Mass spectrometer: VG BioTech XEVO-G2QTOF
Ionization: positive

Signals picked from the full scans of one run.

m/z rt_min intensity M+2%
130.053 1.56 3.0e2 -
246.095 1.56 3.8e2 -
393.982 1.56 3.3e2 -
201.956 1.56 3.3e2 -
157.018 1.57 4.2e2 -
263.957 1.57 4.7e2 -
130.049 1.62 6.8e2 -
202.949 1.64 4.4e2 -
98.983 1.64 3.1e2 -
130.051 1.64 4.9e2 -
113.964 1.64 3.3e2 -
335.942 1.65 2.9e2 -
157.013 1.65 3.7e2 -
139.000 1.66 5.4e2 -
128.951 1.67 5.0e2 -
157.014 1.67 2.9e2 -
130.966 1.68 5.4e2 -
308.093 1.68 7.5e2 -
128.952 1.68 4.1e2 -
148.061 1.69 3.0e2 -
128.950 1.69 4.6e2 -
139.003 1.70 5.0e2 -
308.098 1.70 7.2e2 -
130.046 1.70 4.2e2 -
228.125 1.71 4.8e2 -
139.002 1.72 3.9e2 -
319.221 1.72 5.0e2 -
144.127 1.72 3.8e2 -
182.081 1.73 5.3e2 -
130.049 1.74 7.0e2 -
111.081 1.74 4.5e2 -
202.951 1.74 4.5e2 -
139.002 1.74 4.1e2 -
321.222 1.74 3.2e2 -
228.119 1.74 7.3e2 -
381.204 1.74 4.7e2 -
308.103 1.74 4.2e2 -
182.084 1.75 5.1e2 -
165.059 1.75 3.1e2 -
144.127 1.75 4.2e2 -
113.962 1.75 3.1e2 -
261.938 1.75 3.2e2 -
128.950 1.77 3.5e2 -
319.217 1.77 5.7e2 -
116.070 1.77 3.0e2 -
86.098 1.78 4.4e2 -
229.129 1.78 4.0e2 -
198.147 1.79 3.1e2 -
136.075 1.79 5.0e2 -
116.070 1.79 3.3e2 -
165.052 1.80 7.2e2 -
221.092 1.80 2.9e2 -
230.987 1.80 3.4e2 -
307.584 1.81 3.6e2 -
133.103 1.81 4.8e2 -
130.048 1.82 4.0e2 -
202.952 1.82 4.4e2 -
141.958 1.82 6.2e2 -
133.107 1.82 4.4e2 -
308.094 1.83 7.0e2 -
185.983 1.84 3.1e2 -
226.038 1.84 2.9e2 -
136.057 1.84 3.1e2 -
270.031 1.84 3.0e2 -
271.038 1.85 3.7e2 -
202.989 1.86 5.5e2 -
136.062 1.86 4.7e2 -
269.104 1.86 4.0e2 -
152.057 1.86 3.6e2 -
198.152 1.86 2.9e2 -
308.090 1.87 7.0e2 -
133.105 1.87 6.2e2 -
269.109 1.87 4.1e2 -
130.963 1.88 3.8e2 -
202.949 1.88 4.3e2 -
136.060 1.88 4.8e2 -
307.085 1.88 5.0e2 -
202.986 1.89 3.7e2 -
86.061 1.89 3.7e2 -
202.952 1.89 5.2e2 -
216.123 1.90 3.0e2 -
129.021 1.90 3.9e2 -
141.958 1.91 6.4e2 -
169.978 1.92 2.9e2 -
202.951 1.92 5.8e2 -
307.081 1.92 5.3e2 -
186.076 1.92 3.8e2 -
137.048 1.93 3.2e2 -
308.090 1.93 5.3e2 -
137.045 1.93 4.8e2 -
284.097 1.93 3.8e2 -
201.131 1.93 5.3e2 -
308.092 1.94 6.0e2 -
313.090 1.95 3.1e2 -
169.976 1.95 3.3e2 -
426.019 1.95 4.0e2 -
307.089 1.95 3.9e2 -
188.091 1.96 4.0e2 -
411.061 1.96 5.4e2 -
325.133 1.96 3.0e2 -
411.068 1.96 6.1e2 -
356.106 1.96 3.3e2 -
186.955 1.97 3.0e2 -
411.074 1.97 6.0e2 -
426.031 1.98 3.3e2 -
130.966 1.98 7.3e2 -
353.082 1.98 4.2e2 -
313.093 1.99 5.3e2 -
467.052 1.99 3.9e2 -
353.090 2.00 5.1e2 -
307.081 2.00 3.5e2 -
129.054 2.00 3.2e2 -
203.087 2.01 2.9e2 -
157.052 2.01 3.1e2 -
337.093 2.01 4.3e2 -
356.101 2.01 4.2e2 -
180.088 2.01 3.2e2 -
426.023 2.01 5.6e2 -
203.081 2.02 4.5e2 -
308.085 2.02 4.0e2 -
353.083 2.02 4.8e2 -
165.053 2.02 3.3e2 -
169.977 2.02 3.0e2 -
182.986 2.02 3.1e2 -
353.090 2.03 6.4e2 -
411.071 2.03 5.2e2 -
141.959 2.03 4.7e2 -
605.235 2.03 4.4e2 -
164.042 2.03 6.6e2 -
221.092 2.03 3.4e2 -
147.063 2.03 3.0e2 -
426.021 2.04 3.1e2 -
142.124 2.04 4.7e2 -
202.948 2.04 4.4e2 -
168.101 2.05 7.6e2 -
605.241 2.05 4.3e2 -
201.136 2.05 3.6e2 -
305.063 2.05 5.4e2 -
153.043 2.05 3.0e2 -
308.089 2.05 4.8e2 -
605.223 2.05 4.0e2 -
147.066 2.05 2.9e2 -
320.018 2.06 3.7e2 -
308.195 2.06 3.4e2 -
307.087 2.06 3.0e2 -
186.955 2.06 3.2e2 -
169.974 2.06 3.3e2 -
128.950 2.06 5.3e2 -
169.979 2.07 3.1e2 -
303.085 2.07 4.7e2 -
308.090 2.07 3.6e2 -
305.061 2.08 3.5e2 -
202.952 2.08 5.1e2 -
308.198 2.08 4.7e2 -
239.176 2.09 2.9e2 -
110.020 2.12 3.9e2 -
169.975 2.12 2.9e2 -
342.136 2.12 4.2e2 -
171.992 2.12 3.4e2 -
308.093 2.13 3.5e2 -
182.983 2.13 3.0e2 -
141.958 2.14 5.0e2 -
186.953 2.14 3.0e2 -
130.966 2.15 7.5e2 -
184.135 2.15 4.7e2 -
540.145 2.15 3.6e2 -
141.960 2.15 3.5e2 -
184.132 2.15 4.8e2 -
141.953 2.15 3.0e2 -
169.978 2.15 3.5e2 -
271.069 2.15 5.3e2 -
186.956 2.15 4.3e2 -
141.955 2.16 3.0e2 -
128.951 2.17 5.9e2 -
142.122 2.18 4.6e2 -
308.091 2.18 3.7e2 -
130.965 2.19 6.4e2 -
355.099 2.19 6.4e2 -
139.039 2.19 5.3e2 -
186.955 2.19 3.8e2 -
111.020 2.20 3.8e2 -
371.101 2.20 3.3e2 -
141.958 2.20 5.2e2 -
355.119 2.21 3.1e2 -
182.984 2.21 3.2e2 -
110.020 2.21 3.3e2 -
147.068 2.21 3.2e2 -
142.123 2.21 4.1e2 -
169.977 2.21 3.4e2 -
247.127 2.22 7.9e2 -
163.039 2.22 7.0e2 -
138.056 2.22 3.2e2 -
182.987 2.22 3.2e2 -
411.069 2.22 3.0e2 -
138.053 2.23 3.2e2 -
247.130 2.23 7.1e2 -
169.974 2.24 3.3e2 -
171.993 2.24 3.3e2 -
131.047 2.26 5.3e2 -
171.997 2.27 2.9e2 -
131.050 2.27 6.1e2 -
169.976 2.27 3.6e2 -
605.243 2.28 3.5e2 -
131.046 2.28 6.2e2 -
149.059 2.28 6.0e2 -
182.984 2.28 3.8e2 -
428.185 2.28 3.5e2 -
158.071 2.29 4.6e2 -
135.067 2.29 4.4e2 -
141.958 2.29 3.6e2 -
142.123 2.29 3.2e2 -
110.019 2.30 3.2e2 -
542.221 2.30 3.2e2 -
428.192 2.30 4.0e2 -
308.092 2.30 3.1e2 -
141.956 2.31 3.6e2 -
428.195 2.32 3.0e2 -
251.136 2.35 4.8e2 -
415.096 2.35 3.3e2 -
202.949 2.35 4.2e2 -
308.089 2.35 3.1e2 -
111.019 2.36 3.9e2 -
169.976 2.37 4.3e2 -
128.950 2.37 5.8e2 -
166.089 2.38 3.1e2 -
517.136 2.39 3.2e2 -
202.950 2.40 4.6e2 -
169.049 2.40 4.0e2 -
186.956 2.40 4.4e2 -
141.958 2.41 4.8e2 -
709.207 2.42 3.2e2 -
182.985 2.42 3.5e2 -
253.140 2.42 3.3e2 -
234.114 2.42 5.0e2 -
202.106 2.42 2.9e2 -
202.951 2.42 4.8e2 -
171.993 2.43 3.1e2 -
273.065 2.43 3.4e2 -
515.113 2.44 4.4e2 -
113.965 2.44 3.6e2 -
169.978 2.44 3.7e2 -
691.172 2.44 7.1e2 -
382.060 2.45 3.2e2 -
128.951 2.45 3.9e2 -
692.192 2.45 7.1e2 -
273.060 2.46 6.2e2 -
158.083 2.46 4.7e2 -
111.020 2.46 4.2e2 -
747.157 2.46 4.8e2 -
296.148 2.46 7.4e2 -
709.214 2.46 6.8e2 -
516.134 2.46 3.1e2 -
736.156 2.46 3.0e2 -
707.188 2.47 7.6e2 -
692.180 2.47 4.9e2 -
158.079 2.47 4.5e2 -
283.166 2.47 3.1e2 -
252.146 2.47 4.2e2 -
128.954 2.47 3.0e2 -
327.108 2.47 5.8e2 -
110.020 2.47 4.3e2 -
689.177 2.47 4.1e2 -
164.042 2.47 3.1e2 -
158.081 2.47 4.9e2 -
356.103 2.47 4.1e2 -
705.175 2.48 7.5e2 -
139.038 2.48 3.4e2 -
327.103 2.48 4.1e2 -
157.049 2.48 3.1e2 -
202.950 2.48 3.1e2 -
396.127 2.48 4.4e2 -
763.123 2.48 3.3e2 -
689.168 2.48 4.3e2 -
135.047 2.48 3.8e2 -
182.984 2.48 3.4e2 -
710.194 2.49 5.2e2 -
179.033 2.49 4.3e2 -
353.083 2.49 3.8e2 -
707.175 2.49 6.4e2 -
181.047 2.49 4.1e2 -
747.160 2.49 3.6e2 27
736.157 2.49 3.3e2 -
135.043 2.49 4.2e2 -
111.018 2.49 3.0e2 -
341.065 2.50 6.6e2 -
393.058 2.50 3.9e2 -
689.184 2.50 3.7e2 -
706.182 2.50 3.3e2 -
516.122 2.50 6.6e2 -
747.146 2.50 4.0e2 -
235.145 2.50 8.0e2 -
320.180 2.50 2.9e2 -
707.186 2.50 5.9e2 -
320.169 2.51 4.5e2 -
186.957 2.51 3.4e2 -
689.175 2.51 3.0e2 -
726.224 2.51 3.4e2 -
709.215 2.51 6.1e2 -
135.045 2.51 3.5e2 -
762.096 2.51 2.9e2 -
251.133 2.52 4.9e2 -
341.070 2.52 3.5e2 -
128.946 2.52 3.1e2 -
710.191 2.52 3.4e2 -
235.137 2.52 3.8e2 -
689.164 2.52 3.2e2 -
705.151 2.52 4.4e2 -
707.179 2.52 5.1e2 -
353.085 2.53 4.0e2 -
709.204 2.53 6.6e2 -
691.199 2.53 3.6e2 -
186.954 2.53 3.1e2 -
355.093 2.54 3.8e2 -
169.976 2.54 4.8e2 -
186.954 2.55 3.7e2 -
342.217 2.56 3.3e2 -
517.147 2.56 4.2e2 -
709.205 2.57 3.6e2 -
135.101 2.57 3.6e2 -
111.020 2.57 3.5e2 -
342.211 2.58 4.6e2 -
202.951 2.58 4.0e2 -
691.182 2.58 3.3e2 -
169.979 2.59 4.7e2 -
517.134 2.59 7.6e2 -
110.020 2.59 4.9e2 -
515.130 2.60 3.1e2 -
709.198 2.60 4.0e2 -
128.951 2.60 5.7e2 -
186.954 2.60 4.3e2 -
709.197 2.64 4.7e2 -
394.061 2.64 3.7e2 -
142.120 2.64 3.0e2 -
449.039 2.65 7.5e2 -
517.130 2.65 4.2e2 -
229.156 2.65 3.8e2 -
391.041 2.65 7.6e2 -
409.022 2.65 4.6e2 -
354.086 2.65 4.0e2 -
182.984 2.65 3.2e2 -
761.102 2.65 3.0e2 -
193.070 2.65 7.1e2 -
1117.232 2.65 3.7e2 -
288.024 2.65 3.0e2 -
762.099 2.66 6.1e2 -
760.098 2.66 3.4e2 -
354.091 2.66 5.7e2 -
374.075 2.66 4.7e2 -
763.123 2.66 6.8e2 -
391.036 2.66 5.7e2 -
139.038 2.66 3.5e2 -
408.021 2.66 5.0e2 -
408.007 2.66 3.8e2 -
377.077 2.66 3.2e2 -
517.142 2.67 4.3e2 -
1116.217 2.67 7.1e2 -
1118.233 2.67 4.1e2 -
298.099 2.67 3.2e2 -
157.049 2.67 5.4e2 -
763.106 2.67 5.4e2 -
1471.309 2.67 3.2e2 -
335.077 2.67 3.1e2 -
1114.210 2.67 3.4e2 -
395.054 2.67 3.2e2 -
1116.182 2.68 6.5e2 -
709.203 2.68 5.3e2 -
517.133 2.68 6.1e2 -
177.048 2.68 4.1e2 -
551.126 2.68 6.3e2 -
728.169 2.68 4.9e2 -
551.119 2.68 4.8e2 -
707.170 2.68 3.8e2 -
182.058 2.68 3.3e2 -
496.234 2.68 3.1e2 -
1115.218 2.69 4.0e2 -
1472.300 2.69 3.4e2 -
1115.163 2.69 3.8e2 -
1118.249 2.69 3.3e2 -
401.166 2.69 3.1e2 -
135.043 2.69 5.7e2 -
1471.306 2.69 4.4e2 -
377.084 2.69 3.1e2 -
869.208 2.69 2.9e2 -
1471.284 2.70 4.4e2 -
1114.190 2.70 4.2e2 -
1115.197 2.70 7.0e2 -
354.088 2.70 6.8e2 -
709.195 2.70 6.6e2 -
728.173 2.70 5.3e2 -
497.110 2.70 6.1e2 -
449.192 2.70 4.4e2 -
307.080 2.70 3.8e2 -
1119.197 2.70 3.1e2 -
141.960 2.70 3.6e2 -
1470.271 2.70 2.9e2 -
728.658 2.70 3.8e2 -
398.138 2.70 3.3e2 -
139.039 2.70 3.1e2 -
1472.339 2.70 3.0e2 -
394.063 2.71 5.3e2 -
